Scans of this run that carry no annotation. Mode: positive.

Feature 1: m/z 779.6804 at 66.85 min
ions = [(387.312,10),(392.351,9),(393.366,9),(482.481,6),(494.601,6),(505.479,10),(517.514,6),(523.591,20),(562.552,7),(579.463,9),(638.557,10),(654.812,11),(655.622,100),(656.684,22),(744.633,46),(747.711,7),(761.596,21),(762.689,35)]

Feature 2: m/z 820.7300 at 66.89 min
ions = [(100.111,72),(184.072,100),(185.076,28),(186.076,18),(467.404,4),(570.453,3),(591.436,4),(592.436,4),(619.465,6),(620.466,5)]

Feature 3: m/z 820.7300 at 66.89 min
ions = [(184.076,73),(185.038,23),(467.422,14),(489.388,45),(490.440,13),(538.536,13),(539.518,25),(541.508,34),(543.510,15),(564.612,12),(591.473,54),(592.453,53),(619.503,100),(620.509,93),(621.613,15),(647.490,14),(648.601,12),(802.741,28)]

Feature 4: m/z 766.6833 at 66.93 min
ions = [(466.496,25),(467.418,21),(468.384,8),(469.451,8),(493.455,33),(494.442,83),(495.447,100),(520.514,12),(521.471,18),(522.555,15),(523.512,22),(547.515,12),(548.510,42),(549.463,76),(576.498,13),(577.514,23),(625.603,15),(749.661,42)]

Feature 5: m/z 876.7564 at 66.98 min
ions = [(95.085,5),(171.972,6),(184.072,100),(202.938,5),(429.256,5),(557.698,5),(590.477,5),(609.480,5),(709.777,5),(709.841,5),(722.975,5)]

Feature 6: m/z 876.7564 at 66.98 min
ions = [(184.050,32),(519.304,23),(531.493,49),(543.666,29),(555.488,32),(571.458,29),(575.572,25),(577.561,32),(603.479,37),(611.369,22),(619.593,35),(621.431,30),(735.676,87),(817.592,21),(841.739,25),(844.728,100),(858.757,67),(859.707,85)]

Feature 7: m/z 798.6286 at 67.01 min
ions = [(184.048,34),(197.022,91),(198.053,56),(313.236,98),(314.243,40),(467.417,100),(468.419,78),(541.461,39),(542.440,56),(569.460,34),(570.464,39),(597.576,45),(598.502,61),(625.471,34),(626.548,63),(739.673,43),(779.826,34),(780.702,79)]

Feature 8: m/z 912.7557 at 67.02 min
ions = [(309.193,5),(313.243,4),(551.508,100),(621.518,10),(639.533,30),(877.771,38),(894.906,3),(895.704,20),(912.751,5)]

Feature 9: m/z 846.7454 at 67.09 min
ions = [(100.112,25),(184.072,100),(185.075,18),(186.077,5)]

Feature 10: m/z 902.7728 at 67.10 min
ions = [(337.277,12),(555.548,9),(557.422,64),(559.510,10),(581.473,20),(583.556,23),(597.553,16),(605.587,9),(609.512,11),(620.678,9),(645.554,28),(646.665,16),(647.657,65),(844.737,9),(867.689,14),(870.747,46),(884.786,14),(885.761,100)]

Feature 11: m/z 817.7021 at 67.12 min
ions = [(184.001,100),(184.949,11),(494.520,3),(495.427,5),(496.473,3),(799.867,16),(800.701,12)]

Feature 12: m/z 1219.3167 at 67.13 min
ions = [(281.893,38),(311.169,72),(312.108,53),(325.021,55),(341.157,29),(355.118,100),(371.181,93),(372.063,33),(387.325,30),(429.117,65),(445.145,50),(459.341,61),(460.101,29),(535.312,32),(609.195,50),(756.370,39),(905.375,64),(1188.388,49)]

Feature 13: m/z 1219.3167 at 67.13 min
ions = [(281.060,38),(311.076,100),(312.035,55),(340.967,73),(355.042,75),(356.057,35),(371.100,76),(385.078,72),(429.070,67),(430.121,77),(459.154,42),(607.238,56),(681.121,45),(756.302,79),(830.503,33),(903.421,40),(904.357,35),(1186.227,48)]

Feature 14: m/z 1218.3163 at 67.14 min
ions = [(266.820,23),(281.061,56),(311.118,100),(340.984,53),(355.140,60),(371.019,44),(385.137,32),(429.126,91),(445.133,45),(459.211,87),(503.241,32),(519.115,24),(533.258,25),(681.321,30),(755.322,44),(829.263,39),(903.204,77),(1186.402,42)]

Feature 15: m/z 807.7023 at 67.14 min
ions = [(184.076,100),(467.444,39),(468.447,23),(492.332,15),(494.503,17),(519.465,52),(520.504,25),(536.388,14),(547.517,51),(575.447,17),(589.492,27),(590.552,41),(747.564,16),(748.503,13),(772.711,38),(789.720,56),(790.619,96),(791.226,14)]

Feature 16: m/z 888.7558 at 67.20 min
ions = [(523.606,26),(543.402,35),(549.567,36),(551.521,56),(567.577,12),(571.527,12),(575.544,13),(577.527,30),(597.600,16),(615.454,21),(623.599,16),(808.370,12),(829.685,15),(830.650,35),(853.739,35),(870.842,36),(871.803,100),(888.762,10)]

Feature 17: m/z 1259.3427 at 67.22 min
ions = [(329.193,8),(386.946,54),(498.605,40),(552.547,93),(603.390,48),(632.773,24),(680.614,33),(846.787,25),(850.737,78),(1004.903,50),(1158.919,39),(1177.105,100),(1243.251,54)]

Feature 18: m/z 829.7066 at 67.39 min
ions = [(184.031,100),(184.859,4),(482.471,3),(532.523,3),(600.556,4),(611.638,3),(612.570,9),(688.725,5),(794.824,4),(811.727,29),(812.696,50)]

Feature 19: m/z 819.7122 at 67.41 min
ions = [(95.085,7),(109.101,4),(124.999,3),(184.072,100),(185.076,16),(186.076,5),(520.439,9),(521.443,15),(522.446,10),(601.505,5),(602.509,8)]

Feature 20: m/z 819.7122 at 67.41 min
ions = [(184.013,11),(519.487,5),(520.459,17),(521.460,25),(522.468,18),(600.561,8),(601.543,19),(602.521,23),(784.796,6),(801.715,6),(802.700,100)]

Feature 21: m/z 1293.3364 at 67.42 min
ions = [(311.125,91),(312.955,41),(342.052,62),(355.169,41),(371.154,31),(373.139,34),(385.218,46),(446.210,46),(461.186,28),(505.139,32),(609.272,100),(681.305,42),(683.116,34),(890.401,35),(906.316,35),(979.242,33),(1053.531,31),(1054.203,25)]

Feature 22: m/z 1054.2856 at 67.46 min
ions = [(149.044,55),(167.054,16),(221.083,63),(225.041,55),(239.093,38),(281.049,46),(285.008,39),(295.102,3),(299.060,79),(341.015,30),(344.974,17),(355.068,100),(359.026,63),(400.982,10),(415.034,30),(418.991,9),(429.085,10),(475.004,3)]

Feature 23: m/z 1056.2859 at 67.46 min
ions = [(149.044,86),(167.054,28),(221.083,79),(225.041,60),(239.093,50),(281.049,47),(285.007,42),(299.060,100),(300.061,29),(301.057,26),(341.016,28),(355.068,100),(356.069,40),(357.066,30),(359.026,65),(360.026,28),(361.024,22),(415.033,25)]

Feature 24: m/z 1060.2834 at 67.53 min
ions = [(268.943,20),(281.070,32),(282.061,29),(283.130,35),(343.037,21),(355.079,48),(356.042,51),(357.051,100),(358.043,56),(359.055,44),(431.158,61),(432.164,29),(433.125,38),(504.108,18),(505.106,36),(506.190,28),(507.101,33),(1043.305,17)]

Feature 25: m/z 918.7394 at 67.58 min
ions = [(311.242,6),(312.220,5),(571.516,18),(572.472,39),(573.516,36),(595.498,7),(596.504,8),(597.484,22),(598.498,9),(599.471,13),(621.524,17),(623.512,25),(625.530,8),(645.583,6),(647.506,9),(883.797,7),(900.930,9),(901.741,100)]

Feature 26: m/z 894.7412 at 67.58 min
ions = [(184.011,9),(546.474,7),(547.481,7),(571.509,5),(573.509,6),(574.524,5),(575.502,6),(596.507,7),(597.524,15),(598.526,11),(599.522,14),(600.514,7),(601.514,7),(649.544,8),(677.597,10),(859.667,7),(876.799,5),(877.748,100)]

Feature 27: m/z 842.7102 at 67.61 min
ions = [(311.274,4),(312.272,4),(495.455,23),(496.454,57),(497.426,44),(519.408,7),(545.451,27),(547.458,6),(568.417,5),(569.534,6),(571.467,7),(596.494,4),(597.500,6),(599.489,20),(624.515,5),(625.476,17),(807.681,8),(825.658,100)]

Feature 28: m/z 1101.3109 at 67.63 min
ions = [(281.039,46),(284.113,47),(341.120,43),(355.020,70),(356.087,100),(415.052,35),(415.993,38),(429.051,42),(430.059,89),(445.114,44),(503.065,49),(504.038,34),(723.505,38),(822.528,46),(867.626,34),(1041.484,34),(1043.732,37),(1052.349,40)]

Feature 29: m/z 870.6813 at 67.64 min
ions = [(184.008,100),(439.236,5),(467.324,5),(523.566,12),(548.544,6),(549.466,11),(550.568,8),(551.571,10),(569.549,9),(591.517,5),(597.531,4),(624.592,4),(643.469,11),(671.736,4),(685.674,7),(694.754,4),(852.619,14),(853.708,36)]

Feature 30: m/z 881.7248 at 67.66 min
ions = [(184.045,4),(313.289,6),(534.579,5),(579.737,5),(583.464,5),(584.443,9),(585.506,5),(586.449,9),(597.655,9),(599.480,5),(600.532,4),(608.482,3),(625.569,6),(650.567,4),(740.771,23),(822.622,4),(846.918,8),(864.673,100)]

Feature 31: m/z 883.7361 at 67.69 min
ions = [(106.881,7),(184.072,100),(281.775,7),(377.280,5),(411.328,6),(472.061,7),(486.897,6),(693.155,5),(697.516,7),(701.187,6),(748.460,6),(806.702,5),(851.571,7)]

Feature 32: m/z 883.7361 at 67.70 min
ions = [(184.115,9),(495.447,17),(521.531,17),(522.521,25),(547.458,12),(548.649,15),(572.507,11),(581.431,10),(617.563,9),(627.661,10),(666.547,17),(742.224,13),(742.824,37),(823.796,14),(847.853,10),(848.778,26),(865.737,58),(866.676,100)]

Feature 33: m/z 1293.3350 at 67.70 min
ions = [(146.127,4),(198.943,5),(218.119,5),(237.078,100),(238.077,18),(239.074,11),(288.976,4),(329.214,6),(439.768,4),(544.597,4),(693.285,5),(902.900,5),(1039.903,5),(1127.935,5),(1132.103,5),(1185.830,5),(1233.467,7),(1242.335,5)]

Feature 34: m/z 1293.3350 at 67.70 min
ions = [(281.070,49),(311.174,73),(312.089,82),(327.083,46),(341.075,64),(355.022,88),(356.051,52),(371.149,71),(385.253,46),(429.118,100),(431.174,47),(607.296,53),(683.233,50),(905.285,53),(978.686,57),(1245.583,59),(1261.307,39),(1262.340,45)]

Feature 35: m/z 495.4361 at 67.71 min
ions = [(109.057,36),(111.103,4),(123.036,22),(125.113,5),(137.136,14),(150.998,6),(165.087,12),(183.120,96),(211.125,30),(221.220,10),(239.163,100),(439.186,8)]

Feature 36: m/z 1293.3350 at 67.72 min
ions = [(311.046,86),(325.105,27),(340.990,39),(355.034,100),(356.055,58),(371.217,66),(372.161,46),(385.126,32),(429.047,92),(429.917,46),(446.120,44),(503.902,32),(681.399,56),(756.267,37),(830.157,30),(904.299,36),(978.317,44),(1261.386,56)]

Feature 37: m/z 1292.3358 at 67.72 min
ions = [(281.047,34),(311.086,58),(324.980,32),(341.071,48),(355.090,100),(371.125,42),(385.221,27),(429.142,40),(445.281,30),(459.151,41),(503.106,17),(607.089,45),(681.239,26),(755.218,46),(903.199,67),(977.374,62),(1243.323,33),(1259.161,23)]

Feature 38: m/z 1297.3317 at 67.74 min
ions = [(281.089,46),(313.328,36),(327.819,86),(345.221,36),(354.989,40),(356.213,46),(357.251,65),(386.112,42),(428.983,100),(430.237,95),(450.355,37),(607.143,62),(610.175,41),(684.455,40),(757.314,37),(831.231,48),(905.282,42),(906.395,49)]

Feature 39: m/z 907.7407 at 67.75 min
ions = [(341.062,20),(355.075,31),(429.169,53),(430.114,37),(431.142,13),(546.591,11),(560.619,12),(561.661,22),(576.628,17),(586.606,14),(625.632,13),(627.325,13),(633.473,11),(634.660,18),(651.639,15),(766.756,12),(889.816,31),(890.775,100)]

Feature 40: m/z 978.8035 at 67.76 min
ions = [(577.662,21),(579.542,23),(595.606,17),(646.566,17),(647.430,36),(649.540,39),(650.641,39),(651.645,18),(657.543,19),(674.663,15),(679.586,18),(693.519,18),(694.630,28),(698.670,16),(718.684,17),(946.835,18),(960.796,100),(961.850,61)]

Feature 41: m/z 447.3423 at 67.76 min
ions = [(85.078,20),(141.066,65),(149.016,6),(289.059,100),(307.111,37),(429.378,4),(431.121,7)]

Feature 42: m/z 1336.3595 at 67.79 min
ions = [(401.115,9),(429.040,9),(459.237,21),(761.651,9),(1004.584,7),(1051.439,4),(1054.331,4),(1058.910,10),(1065.364,27),(1132.161,18),(1244.194,19),(1259.260,26),(1273.134,28),(1286.091,5),(1287.323,100),(1300.227,5),(1304.948,9),(1318.167,23)]

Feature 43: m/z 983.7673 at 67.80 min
ions = [(281.046,11),(355.107,14),(357.234,13),(429.158,20),(430.146,12),(431.140,14),(505.268,14),(635.534,22),(636.772,35),(637.603,56),(638.589,32),(649.578,20),(650.584,16),(948.032,18),(948.825,17),(951.959,24),(965.883,67),(966.818,100)]

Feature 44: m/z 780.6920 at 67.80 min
ions = [(481.446,31),(482.451,77),(483.436,82),(492.451,23),(493.410,27),(495.449,15),(506.421,22),(507.511,18),(519.450,14),(520.449,56),(521.455,58),(562.521,53),(563.507,100),(577.528,14),(590.561,22),(591.549,44),(762.729,15),(763.690,24)]

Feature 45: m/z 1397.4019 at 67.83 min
ions = [(106.006,4),(155.972,4),(163.059,6),(181.070,7),(189.114,4),(223.062,14),(237.077,100),(238.079,16),(260.721,4),(265.736,5),(315.885,6),(323.185,4),(438.794,4),(532.261,4),(597.831,5),(793.532,4),(811.783,4),(847.753,5)]

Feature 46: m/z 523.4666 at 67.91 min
ions = [(109.068,7),(111.026,2),(123.111,6),(125.121,3),(137.109,8),(151.058,3),(165.187,2),(193.156,3),(211.095,42),(221.205,4),(239.121,38),(267.316,1),(505.482,2),(523.460,100)]

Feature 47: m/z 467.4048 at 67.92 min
ions = [(95.057,4),(97.068,4),(109.046,37),(123.016,18),(137.009,13),(151.122,3),(155.044,5),(165.145,3),(183.094,84),(193.072,7),(211.103,100),(212.121,3),(239.171,6)]

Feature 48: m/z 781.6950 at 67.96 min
ions = [(183.946,100),(184.896,5),(451.498,8),(467.407,32),(495.437,20),(509.463,12),(519.392,9),(523.560,7),(537.424,54),(547.462,10),(565.491,67),(641.627,20),(723.714,8),(724.580,5),(747.610,6),(764.646,14),(765.640,39),(766.905,8)]

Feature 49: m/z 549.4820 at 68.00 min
ions = [(121.067,7),(123.076,12),(135.091,18),(137.102,10),(151.094,5),(163.077,5),(193.227,5),(211.167,56),(219.196,6),(237.174,20),(239.261,13),(247.235,23),(265.214,100),(285.294,19),(293.301,5),(313.315,6),(321.256,19),(475.439,14)]

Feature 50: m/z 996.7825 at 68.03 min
ions = [(337.327,4),(338.361,4),(647.546,8),(648.525,23),(649.556,50),(650.568,94),(651.549,92),(652.588,10),(653.519,6),(675.617,4),(677.626,4),(697.487,3),(698.539,17),(699.562,24),(961.845,7),(978.872,3),(979.802,100),(980.784,3)]

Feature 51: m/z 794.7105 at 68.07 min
ions = [(493.459,26),(494.470,84),(495.453,84),(496.458,18),(497.483,9),(520.497,9),(521.489,33),(522.481,78),(523.470,93),(547.548,8),(548.502,28),(549.464,37),(575.608,13),(576.538,55),(577.528,100),(604.559,12),(605.552,19),(777.742,53)]

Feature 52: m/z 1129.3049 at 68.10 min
ions = [(149.044,99),(167.054,32),(221.083,100),(225.041,77),(239.093,56),(281.049,40),(285.008,52),(299.060,96),(300.061,31),(341.016,24),(344.974,17),(355.067,93),(356.068,26),(357.066,36),(359.026,87),(360.025,33),(361.024,29),(415.036,18)]

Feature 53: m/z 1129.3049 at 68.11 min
ions = [(149.044,81),(167.054,24),(221.082,93),(225.041,73),(226.042,18),(239.093,55),(281.049,52),(285.007,51),(299.060,93),(300.061,28),(341.016,35),(344.974,19),(355.067,100),(356.067,41),(359.026,84),(360.026,38),(415.032,18),(429.085,19)]

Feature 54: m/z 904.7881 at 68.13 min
ions = [(313.350,11),(559.453,34),(561.495,8),(583.462,19),(585.629,7),(595.421,9),(597.423,8),(599.581,36),(623.593,11),(625.763,10),(631.522,8),(633.636,8),(634.570,7),(649.623,38),(869.643,9),(872.753,100),(886.753,24),(887.724,63)]

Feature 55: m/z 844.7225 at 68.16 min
ions = [(184.032,9),(313.177,5),(314.193,5),(495.448,9),(496.473,20),(497.483,17),(521.416,7),(522.479,20),(523.460,17),(570.487,15),(571.478,18),(598.511,3),(599.510,5),(626.535,15),(627.524,27),(809.749,5),(827.024,6),(827.727,100)]

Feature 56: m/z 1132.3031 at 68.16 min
ions = [(267.060,15),(281.044,35),(282.067,19),(283.042,24),(341.000,22),(342.022,19),(342.984,29),(355.049,74),(356.055,55),(357.067,77),(358.031,17),(429.035,55),(430.099,70),(431.071,100),(432.147,33),(433.090,24),(504.111,24),(505.119,25)]

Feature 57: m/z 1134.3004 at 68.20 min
ions = [(281.104,22),(282.006,30),(282.987,30),(342.025,29),(342.976,28),(344.073,19),(355.127,46),(356.094,44),(357.039,70),(358.120,33),(359.079,37),(429.167,32),(430.112,41),(431.056,100),(432.045,66),(433.164,54),(505.163,19),(506.194,26)]

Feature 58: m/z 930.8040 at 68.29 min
ions = [(287.220,5),(293.314,7),(299.177,23),(311.307,12),(583.507,6),(585.450,99),(587.616,6),(597.569,7),(599.545,12),(609.527,100),(611.575,11),(623.527,10),(657.589,8),(671.521,15),(895.853,6),(898.759,40),(912.842,16),(913.787,65)]

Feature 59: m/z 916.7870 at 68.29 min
ions = [(313.358,23),(439.518,14),(551.508,60),(571.451,79),(577.588,100),(579.573,19),(590.111,13),(595.526,22),(597.496,32),(623.630,15),(636.472,19),(643.655,17),(688.478,17),(722.615,14),(857.642,40),(881.914,41),(898.855,34),(899.857,81)]

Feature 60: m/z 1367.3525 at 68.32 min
ions = [(311.194,31),(355.191,94),(355.987,41),(385.138,24),(429.075,36),(430.027,26),(533.289,28),(608.190,22),(682.449,19),(756.388,51),(829.309,21),(830.186,24),(904.276,20),(936.133,18),(978.310,48),(1052.247,100),(1293.163,18),(1318.401,34)]

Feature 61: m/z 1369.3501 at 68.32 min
ions = [(124.977,8),(175.785,8),(223.062,11),(237.077,100),(238.077,29),(239.075,12),(270.743,9),(426.135,9),(438.180,9),(457.435,8),(545.078,8),(917.141,8),(1066.763,8),(1171.972,9),(1220.284,8),(1233.587,12),(1262.980,8),(1359.793,8)]

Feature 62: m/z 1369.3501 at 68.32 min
ions = [(280.937,40),(311.228,84),(341.062,54),(355.082,65),(357.091,32),(385.183,68),(429.183,37),(459.191,31),(502.836,42),(504.212,45),(607.262,42),(682.365,55),(756.263,40),(904.375,42),(979.322,34),(1053.572,72),(1320.424,30),(1336.186,100)]

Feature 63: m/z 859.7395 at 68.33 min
ions = [(313.284,4),(496.469,5),(505.437,6),(523.434,18),(541.535,5),(557.649,6),(561.354,4),(575.503,9),(576.660,7),(599.576,6),(631.515,6),(718.698,100),(799.464,4),(800.845,4),(824.782,8),(841.753,31),(842.783,38),(859.739,66)]

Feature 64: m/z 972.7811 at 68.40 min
ions = [(337.264,4),(623.562,7),(624.553,15),(625.544,33),(626.559,42),(627.551,28),(645.509,14),(648.586,4),(649.563,15),(650.597,36),(651.569,41),(652.579,12),(653.584,10),(674.555,9),(675.553,13),(717.606,6),(937.803,8),(955.750,100)]

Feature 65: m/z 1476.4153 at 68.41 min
ions = [(607.074,4),(894.535,3),(905.189,3),(1202.504,11),(1203.159,7),(1205.524,3),(1426.569,14),(1427.358,100)]

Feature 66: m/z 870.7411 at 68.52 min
ions = [(547.487,3),(548.534,3),(549.523,6),(550.533,9),(551.536,9),(571.519,5),(573.522,51),(575.539,6),(599.515,40),(835.748,7),(853.729,100)]

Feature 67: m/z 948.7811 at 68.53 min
ions = [(599.479,6),(600.521,17),(601.535,18),(602.542,3),(603.574,3),(649.527,8),(650.534,25),(651.540,32),(913.770,5),(930.975,3),(931.761,100),(932.555,4)]

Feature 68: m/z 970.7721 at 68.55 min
ions = [(311.315,5),(623.562,15),(624.593,36),(625.554,100),(626.568,4),(627.572,8),(647.537,14),(649.565,14),(651.559,15),(671.521,3),(673.564,12),(697.587,3),(935.817,4),(953.752,70)]

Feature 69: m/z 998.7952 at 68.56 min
ions = [(649.596,12),(650.540,26),(651.555,34),(652.559,20),(653.617,16),(671.529,15),(675.630,9),(676.580,18),(677.581,19),(678.542,6),(679.633,8),(699.627,5),(700.573,9),(701.558,10),(717.513,8),(963.829,7),(980.809,7),(981.796,100)]

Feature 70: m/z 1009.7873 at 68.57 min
ions = [(311.351,5),(661.579,5),(662.545,6),(663.624,45),(664.536,71),(666.537,8),(675.580,10),(676.730,13),(684.530,14),(685.695,6),(687.516,6),(688.585,15),(712.713,13),(963.865,5),(974.752,11),(977.922,10),(991.881,22),(992.740,100)]

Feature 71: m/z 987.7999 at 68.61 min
ions = [(624.560,13),(625.521,21),(626.435,15),(639.599,17),(641.513,16),(642.698,29),(651.604,9),(657.635,11),(659.638,27),(668.646,10),(677.466,9),(690.574,10),(705.578,11),(714.660,10),(717.280,11),(952.852,16),(969.832,58),(970.813,100)]

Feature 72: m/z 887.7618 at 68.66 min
ions = [(524.497,7),(526.453,6),(548.583,6),(573.546,16),(574.493,30),(588.483,8),(589.449,14),(590.576,53),(600.607,10),(614.595,9),(615.535,15),(616.580,43),(642.580,7),(659.614,7),(852.751,45),(869.813,24),(870.745,100),(887.751,67)]

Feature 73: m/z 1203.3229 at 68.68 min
ions = [(280.978,53),(281.944,27),(283.139,17),(295.184,14),(325.058,17),(326.987,14),(340.978,44),(342.056,16),(355.149,84),(356.026,27),(357.092,32),(429.054,100),(430.139,68),(431.036,54),(503.095,61),(504.068,45),(505.208,45),(1171.080,23)]

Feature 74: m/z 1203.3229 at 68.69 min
ions = [(266.966,8),(268.091,6),(280.963,63),(282.063,17),(295.125,6),(325.007,13),(341.086,52),(342.083,21),(355.107,93),(356.083,47),(358.962,7),(415.194,9),(429.091,100),(430.045,68),(503.087,57),(504.169,40),(1169.890,11),(1186.357,16)]

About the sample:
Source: Mus musculus
Sample: method: LC-MS/MS lipidomics, HSS T3 column, Velos Orbitrap, positive mode; strain: C57BL/6J; material: lung
Dataset: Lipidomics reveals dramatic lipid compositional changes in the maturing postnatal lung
